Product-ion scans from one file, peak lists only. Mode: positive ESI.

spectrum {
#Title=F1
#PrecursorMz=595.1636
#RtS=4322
<287.0587, 100>
<449.0482, 14>
}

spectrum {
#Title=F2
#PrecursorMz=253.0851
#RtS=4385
<128.9683, 8>
<151.0337, 67>
<197.1494, 3>
<225.0656, 7>
<238.0539, 14>
<239.0814, 3>
<253.0819, 100>
}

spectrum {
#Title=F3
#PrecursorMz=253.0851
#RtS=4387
<128.9910, 6>
<151.0191, 53>
<152.0381, 3>
<178.9407, 3>
<197.1004, 3>
<225.1954, 6>
<237.9831, 9>
<239.1152, 2>
<253.0868, 100>
}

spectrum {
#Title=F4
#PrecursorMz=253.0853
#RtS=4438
<102.9217, 3>
<129.0607, 5>
<150.9144, 60>
<152.1424, 4>
<167.0540, 3>
<225.1768, 6>
<235.1103, 6>
<238.1378, 8>
<253.0873, 100>
}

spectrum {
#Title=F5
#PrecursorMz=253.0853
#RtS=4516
<128.9465, 8>
<150.9441, 100>
<152.0289, 5>
<207.0047, 4>
<225.0852, 10>
<235.2207, 25>
<237.9932, 14>
}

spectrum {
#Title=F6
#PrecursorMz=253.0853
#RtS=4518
<129.0116, 15>
<150.9060, 100>
<151.8698, 10>
<156.8411, 6>
<167.1422, 6>
<185.1447, 6>
<197.1874, 5>
<217.2098, 9>
<225.0642, 16>
<235.1450, 23>
<238.0539, 18>
<239.0337, 6>
}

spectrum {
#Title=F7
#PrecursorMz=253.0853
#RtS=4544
<128.9937, 12>
<147.0556, 6>
<150.9107, 100>
<151.9847, 7>
<179.0602, 7>
<197.0273, 8>
<217.1168, 6>
<225.0608, 17>
<235.0997, 22>
<238.0299, 23>
}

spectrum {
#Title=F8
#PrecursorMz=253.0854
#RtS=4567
<129.0509, 9>
<137.0661, 5>
<147.1315, 4>
<151.0296, 100>
<152.0319, 4>
<174.9933, 4>
<179.2278, 5>
<197.0173, 11>
<207.0694, 5>
<211.2001, 7>
<217.1217, 15>
<225.1027, 14>
<235.1947, 29>
<238.1031, 16>
}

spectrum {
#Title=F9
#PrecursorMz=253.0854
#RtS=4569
<120.8883, 6>
<123.1029, 6>
<129.0252, 14>
<133.0711, 4>
<150.9807, 100>
<152.0913, 6>
<167.0260, 6>
<169.0997, 5>
<197.2020, 4>
<217.1989, 7>
<225.1594, 9>
<235.2312, 26>
<238.0585, 14>
<239.1140, 6>
}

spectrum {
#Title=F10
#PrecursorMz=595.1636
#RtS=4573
<287.0485, 100>
<449.1884, 17>
}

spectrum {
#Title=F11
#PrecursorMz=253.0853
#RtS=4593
<128.9579, 8>
<150.9241, 49>
<152.0112, 3>
<167.0756, 3>
<179.0744, 3>
<197.1527, 2>
<217.1527, 10>
<225.1298, 7>
<235.1717, 17>
<238.0557, 9>
<253.0821, 100>
}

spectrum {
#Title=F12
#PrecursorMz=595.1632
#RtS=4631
<287.0482, 100>
<449.1642, 17>
}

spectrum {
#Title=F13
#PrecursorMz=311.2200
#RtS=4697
<143.0021, 5>
<197.0375, 4>
<211.1718, 4>
<275.2048, 30>
<293.2157, 100>
}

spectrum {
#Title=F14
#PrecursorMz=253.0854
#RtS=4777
<94.9287, 5>
<103.0942, 5>
<122.9779, 4>
<129.0063, 17>
<137.0656, 4>
<150.9305, 100>
<152.0139, 7>
<167.0867, 6>
<168.9156, 5>
<179.0956, 8>
<197.0270, 10>
<211.0360, 11>
<217.1212, 16>
<225.1181, 23>
<235.1156, 50>
<238.1185, 15>
}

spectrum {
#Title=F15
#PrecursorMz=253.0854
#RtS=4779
<129.0943, 5>
<150.9864, 100>
<152.0178, 7>
<197.1914, 6>
<217.2066, 14>
<225.1715, 20>
<235.2128, 29>
<238.1050, 14>
}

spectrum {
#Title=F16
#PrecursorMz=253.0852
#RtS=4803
<95.0287, 3>
<118.9760, 3>
<121.0030, 3>
<122.9721, 3>
<129.0252, 5>
<151.0044, 62>
<151.9958, 5>
<193.1115, 4>
<197.0688, 5>
<211.0487, 3>
<225.1943, 8>
<235.1570, 28>
<238.0558, 10>
<253.0852, 100>
}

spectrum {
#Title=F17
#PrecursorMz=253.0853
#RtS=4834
<122.8523, 4>
<126.9542, 6>
<128.9182, 7>
<141.0871, 4>
<150.9055, 100>
<169.0296, 5>
<193.0784, 5>
<197.0078, 7>
<211.1926, 5>
<217.0711, 11>
<225.0738, 19>
<235.0531, 34>
<238.1177, 18>
}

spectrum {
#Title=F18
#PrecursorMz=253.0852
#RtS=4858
<129.0108, 5>
<150.9821, 63>
<152.0404, 5>
<167.1440, 3>
<179.1397, 3>
<185.0117, 3>
<197.1353, 5>
<211.0567, 6>
<217.1486, 8>
<225.1232, 10>
<235.1525, 26>
<238.1278, 8>
<253.0815, 100>
}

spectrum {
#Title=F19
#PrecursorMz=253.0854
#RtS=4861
<94.9207, 5>
<120.9928, 4>
<129.0236, 9>
<150.9108, 100>
<152.0038, 6>
<155.0166, 5>
<193.0917, 5>
<197.0687, 7>
<217.1119, 11>
<225.0932, 12>
<235.1884, 37>
<238.0966, 10>
}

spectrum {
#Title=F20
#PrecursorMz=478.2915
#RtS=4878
<263.2551, 5>
<337.3574, 77>
<417.1526, 5>
<460.2010, 100>
}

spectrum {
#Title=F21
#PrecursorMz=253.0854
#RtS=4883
<102.9709, 2>
<121.0645, 2>
<122.9970, 2>
<126.9772, 2>
<128.9886, 5>
<151.0026, 39>
<152.0983, 6>
<155.0016, 2>
<164.8697, 3>
<176.0131, 2>
<179.1282, 3>
<193.1021, 2>
<197.0363, 4>
<207.2129, 3>
<208.8996, 2>
<211.1502, 2>
<217.0633, 6>
<225.1292, 6>
<235.1762, 26>
<238.0206, 9>
<239.1741, 2>
<253.0832, 100>
}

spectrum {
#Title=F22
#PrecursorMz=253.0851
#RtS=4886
<94.9323, 5>
<109.0076, 5>
<123.1515, 5>
<126.8507, 4>
<128.9113, 7>
<136.9623, 7>
<149.0756, 5>
<151.0330, 100>
<152.0081, 10>
<155.0273, 5>
<165.0184, 5>
<169.0341, 8>
<185.1498, 4>
<193.1227, 7>
<195.0768, 6>
<207.2019, 5>
<209.1307, 7>
<211.2574, 10>
<217.1901, 6>
<225.2131, 13>
<235.0993, 53>
<238.1365, 15>
}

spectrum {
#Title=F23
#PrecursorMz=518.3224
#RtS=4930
<184.0765, 35>
<500.3782, 100>
}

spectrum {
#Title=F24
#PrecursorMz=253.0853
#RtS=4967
<80.8857, 4>
<94.9127, 8>
<109.0224, 7>
<126.9053, 4>
<128.9306, 13>
<136.9335, 6>
<150.9708, 100>
<152.0553, 5>
<167.0480, 5>
<169.1214, 8>
<175.0279, 5>
<179.1921, 5>
<185.0231, 6>
<195.0986, 7>
<197.1055, 7>
<207.0105, 9>
<211.0886, 12>
<217.1823, 13>
<225.1154, 21>
<235.1741, 53>
<238.1182, 15>
<239.0452, 5>
}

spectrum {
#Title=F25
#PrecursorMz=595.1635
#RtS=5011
<287.0617, 100>
<449.0701, 18>
}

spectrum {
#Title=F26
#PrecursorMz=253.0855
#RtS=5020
<95.0320, 5>
<102.8777, 6>
<106.9990, 5>
<120.9905, 5>
<126.9287, 6>
<128.9227, 9>
<132.9104, 6>
<140.8946, 6>
<146.9708, 5>
<150.9038, 100>
<152.0102, 9>
<155.0045, 12>
<161.0918, 9>
<169.0672, 10>
<178.9937, 6>
<197.1277, 28>
<207.1623, 7>
<211.0473, 7>
<217.1800, 13>
<225.1706, 28>
<235.1537, 79>
<238.0469, 18>
}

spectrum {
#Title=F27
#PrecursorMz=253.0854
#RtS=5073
<123.0078, 8>
<125.0558, 8>
<127.1235, 14>
<133.0304, 9>
<151.0082, 88>
<152.1012, 9>
<155.0634, 14>
<167.1837, 8>
<168.9375, 14>
<176.9949, 10>
<179.0433, 10>
<183.0248, 9>
<193.1426, 9>
<195.0481, 9>
<197.0845, 10>
<207.1409, 15>
<210.9434, 14>
<217.2314, 35>
<225.1561, 32>
<235.1711, 100>
<236.1120, 7>
<238.2124, 27>
}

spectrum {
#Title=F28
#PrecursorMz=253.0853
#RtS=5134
<81.0016, 4>
<94.9978, 3>
<126.9696, 4>
<128.9541, 9>
<137.0932, 3>
<151.0130, 65>
<155.0011, 5>
<167.1376, 4>
<168.9521, 4>
<175.1796, 3>
<179.0602, 5>
<183.0378, 3>
<195.0670, 3>
<197.0439, 6>
<207.0408, 10>
<209.0131, 5>
<211.0867, 10>
<217.1923, 19>
<225.1585, 8>
<235.1706, 48>
<238.1901, 12>
<253.0869, 100>
}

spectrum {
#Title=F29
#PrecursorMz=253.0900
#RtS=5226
<94.9759, 4>
<96.9312, 3>
<127.0584, 8>
<128.9718, 5>
<132.9358, 4>
<150.9088, 40>
<152.0938, 6>
<154.8760, 4>
<159.1006, 3>
<169.1166, 5>
<171.0235, 4>
<183.0176, 3>
<195.0695, 3>
<197.0663, 3>
<207.1507, 2>
<209.2162, 7>
<211.1076, 12>
<217.2025, 6>
<225.1810, 9>
<235.1331, 51>
<238.1250, 11>
<253.0893, 100>
}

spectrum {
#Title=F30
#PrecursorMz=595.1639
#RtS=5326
<287.0632, 100>
<449.2200, 17>
}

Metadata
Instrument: LTQ-FT
